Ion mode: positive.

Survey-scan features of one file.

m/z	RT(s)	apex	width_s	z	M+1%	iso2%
155.005	552	1.4e1	7	-	-	-
109.965	552	1.3e1	10	-	-	-
608.218	552	1.2e1	11	-	-	-
119.051	552	1.1e1	15	-	-	-
321.037	553	3.3e1	7	-	-	-
589.022	553	2.5e1	5	-	-	-
111.519	553	2.3e1	9	-	-	-
513.058	553	2.1e1	10	-	-	-
194.991	553	1.8e1	8	-	-	-
356.597	553	1.1e1	7	-	-	-
163.073	553	1.0e1	13	-	-	-
109.512	553	7.1e0	23	-	-	-
202.985	554	3.9e1	13	-	-	-
415.629	554	3.2e1	8	-	-	-
366.039	554	1.5e1	9	-	-	-
327.026	554	1.5e1	9	-	-	-
455.212	554	1.4e1	8	-	-	-
260.892	554	1.2e1	7	-	-	-
178.989	555	2.7e1	24	-	-	-
268.121	555	1.7e1	8	-	-	-
593.024	555	9.3e0	8	-	-	-
185.984	556	2.1e1	11	-	-	-
223.988	556	1.3e1	14	-	-	-
187.924	557	4.1e1	13	-	-	-
121.955	557	7.1e0	14	-	-	-
280.901	557	5.1e0	5	-	-	-
244.884	558	1.6e1	7	-	-	-
263.893	558	1.1e1	11	-	-	-
154.966	559	3.5e1	12	-	-	-
100.934	559	8.1e0	11	-	-	-
100.451	559	7.1e0	12	-	-	-
313.903	560	1.8e1	7	-	-	-
128.033	560	1.2e1	7	-	-	-
300.856	560	9.3e0	5	-	-	-
296.881	560	9.1e0	8	-	-	-
108.905	560	7.1e0	10	-	-	-
155.000	561	1.5e1	28	-	-	-
111.968	561	1.1e1	6	-	-	-
146.955	561	1.0e1	10	-	-	-
172.167	561	9.1e0	7	-	-	-
350.261	561	5.1e0	9	-	-	-
156.989	562	1.6e1	18	-	-	-
100.204	562	8.4e0	8	-	-	-
245.881	563	2.0e1	10	-	-	-
100.752	563	6.5e0	13	-	-	-
114.964	565	3.1e1	9	-	-	-
188.973	565	1.1e1	17	-	-	-
254.866	565	7.2e0	11	-	-	-
333.820	565	5.1e0	9	-	-	-
153.961	566	2.0e1	15	-	-	-
250.866	566	1.4e1	14	-	-	-
223.985	566	9.1e0	11	-	-	-
116.963	567	1.8e1	13	-	-	-
109.969	568	1.9e1	16	-	-	-
176.957	568	7.1e0	8	-	-	-
297.079	569	1.6e1	12	-	-	-
211.432	569	1.1e1	6	-	-	-
102.009	570	1.1e1	10	-	-	-
108.909	570	8.1e0	8	-	-	-
165.985	570	7.1e0	8	-	-	-
100.323	570	6.8e0	8	-	-	-
184.922	571	2.6e1	8	-	-	-
118.962	572	1.3e1	7	-	-	-
243.882	573	3.7e1	9	-	-	-
182.964	573	2.7e1	14	-	-	-
158.006	573	1.4e1	10	-	-	-
313.901	573	1.2e1	9	-	-	-
187.925	574	3.4e1	5	-	-	-
154.966	574	3.3e1	44	-	-	-
114.968	574	2.5e1	12	-	-	-
133.928	574	8.1e0	11	-	-	-
350.258	574	7.1e0	6	-	-	-
114.959	575	2.6e1	7	-	-	-
266.888	575	7.1e0	9	-	-	-
293.883	576	2.0e1	11	-	-	-
110.979	576	1.4e1	6	-	-	-
103.966	577	1.2e1	12	-	-	-
109.512	577	9.1e0	48	-	-	-
101.425	577	8.1e0	6	-	-	-
170.094	577	6.1e0	8	-	-	-
185.924	578	3.0e1	71	-	-	-
149.935	578	2.5e1	13	-	-	-
245.880	578	2.2e1	8	-	-	-
181.925	580	2.4e1	19	-	-	-
297.083	580	1.9e1	10	-	-	-
201.009	580	5.5e0	6	-	-	-
125.964	581	3.6e1	37	-	-	-
187.921	581	2.6e1	6	-	-	-
267.897	581	1.7e1	6	-	-	-
106.909	581	6.1e0	6	-	-	-
126.961	582	1.8e1	11	-	-	-
186.919	582	1.3e1	12	-	-	-
128.950	583	2.3e1	14	-	-	-
100.219	583	5.1e0	7	-	-	-
243.886	584	3.7e1	7	-	-	-
116.968	584	1.7e1	12	-	-	-
159.964	584	1.5e1	16	-	-	-
391.282	585	1.6e1	12	-	-	-
118.962	585	1.2e1	9	-	-	-
223.988	585	1.1e1	8	-	-	-
149.025	585	1.1e1	5	-	-	-
241.881	586	2.7e1	12	-	-	-
108.902	586	5.1e0	8	-	-	-
144.965	587	1.9e1	10	-	-	-
182.961	588	3.3e1	31	-	-	-
108.960	588	2.2e1	23	-	-	-
291.887	588	1.5e1	11	-	-	-
187.924	589	3.4e1	7	-	-	-
189.927	589	1.9e1	32	-	-	-
263.886	589	9.1e0	6	-	-	-
112.958	591	3.3e1	109	-	-	-
184.924	591	2.5e1	16	-	-	-
178.988	591	1.7e1	11	-	-	-
313.899	591	1.1e1	9	-	-	-
272.883	591	9.1e0	7	-	-	-
113.013	591	8.1e0	4	-	-	-
144.960	591	6.8e0	8	-	-	-
241.886	592	2.8e1	22	-	-	-
153.130	592	2.5e1	6	-	-	-
130.966	592	2.2e1	26	-	-	-
135.117	593	1.7e1	5	-	-	-
223.991	593	1.4e1	14	-	-	-
100.269	593	8.3e0	8	-	-	-
266.896	593	6.1e0	11	-	-	-
101.038	593	4.7e0	10	-	-	-
191.183	594	3.2e1	7	-	-	-
128.953	594	2.3e1	16	-	-	-
102.966	594	9.1e0	16	-	-	-
179.066	594	8.1e0	9	-	-	-
202.426	594	5.1e0	15	-	-	-
391.275	595	1.2e1	4	-	-	-
182.964	597	2.7e1	9	-	-	-
142.992	597	2.3e1	11	-	-	-
124.959	597	1.8e1	55	-	-	-
223.065	597	1.0e1	15	-	-	-
106.518	597	6.1e0	12	-	-	-
135.925	597	5.1e0	14	-	-	-
210.191	598	1.2e1	12	-	-	-
128.029	598	9.1e0	10	-	-	-
297.082	599	2.2e1	19	-	-	-
108.514	599	1.9e1	21	-	-	-
189.929	599	1.7e1	20	-	-	-
153.959	599	1.6e1	19	-	-	-
129.127	599	1.0e1	4	-	-	-
125.965	600	2.9e1	29	-	-	-
118.962	600	1.4e1	16	-	-	-
109.102	600	8.9e0	18	-	-	-
153.127	601	3.0e1	10	-	-	-
183.922	601	1.6e1	13	-	-	-
114.954	601	1.4e1	10	-	-	-
263.895	601	1.1e1	8	-	-	-
211.429	601	7.1e0	11	-	-	-
135.973	602	3.1e1	19	-	-	-
111.520	602	2.8e1	12	-	-	-
100.458	602	1.2e1	10	-	-	-
113.013	602	1.1e1	7	-	-	-
106.908	602	1.0e1	24	-	-	-
187.920	603	3.2e1	9	-	-	-
186.982	604	3.5e1	9	-	-	-
184.921	604	2.4e1	7	-	-	-
126.971	604	1.1e1	17	-	-	-
186.955	605	2.8e1	6	-	-	-
186.915	605	1.1e1	9	-	-	-
102.507	606	1.8e1	16	-	-	-
155.004	606	1.3e1	14	-	-	-
284.913	606	8.1e0	8	-	-	-
303.881	606	8.1e0	6	-	-	-
102.095	607	1.1e1	17	-	-	-
350.252	607	9.1e0	11	-	-	-
156.990	608	1.7e1	8	-	-	-
100.281	608	9.1e0	7	-	-	-
127.969	608	6.1e0	9	-	-	-
140.951	609	4.1e1	17	-	-	-
102.505	609	1.8e1	19	-	-	-
101.069	609	1.6e1	31	-	-	-
179.069	609	9.1e0	16	-	-	-
100.161	609	7.1e0	5	-	-	-
128.955	610	1.8e1	12	-	-	-
126.967	610	1.1e1	22	-	-	-
256.911	611	1.2e1	8	-	-	-
101.073	612	2.1e1	7	-	-	-
147.938	613	2.7e1	6	-	-	-
223.987	613	1.6e1	11	-	-	-
116.972	613	1.2e1	7	-	-	-
371.157	613	1.1e1	7	-	-	-
100.364	613	7.1e0	11	-	-	-
209.188	614	4.4e1	10	-	-	-
332.276	614	3.1e1	8	-	-	-
121.099	614	1.8e1	8	-	-	-
149.132	614	1.4e1	13	-	-	-
109.100	614	1.2e1	14	-	-	-
126.975	614	7.8e0	6	-	-	-
111.117	615	1.9e1	15	-	-	-
111.971	616	1.3e1	21	-	-	-
164.980	616	6.1e0	10	-	-	-
149.023	617	8.1e0	13	-	-	-
100.566	617	6.1e0	6	-	-	-
187.924	619	3.2e1	5	-	-	-
121.102	619	1.7e1	13	-	-	-
390.317	620	3.3e1	7	-	-	-
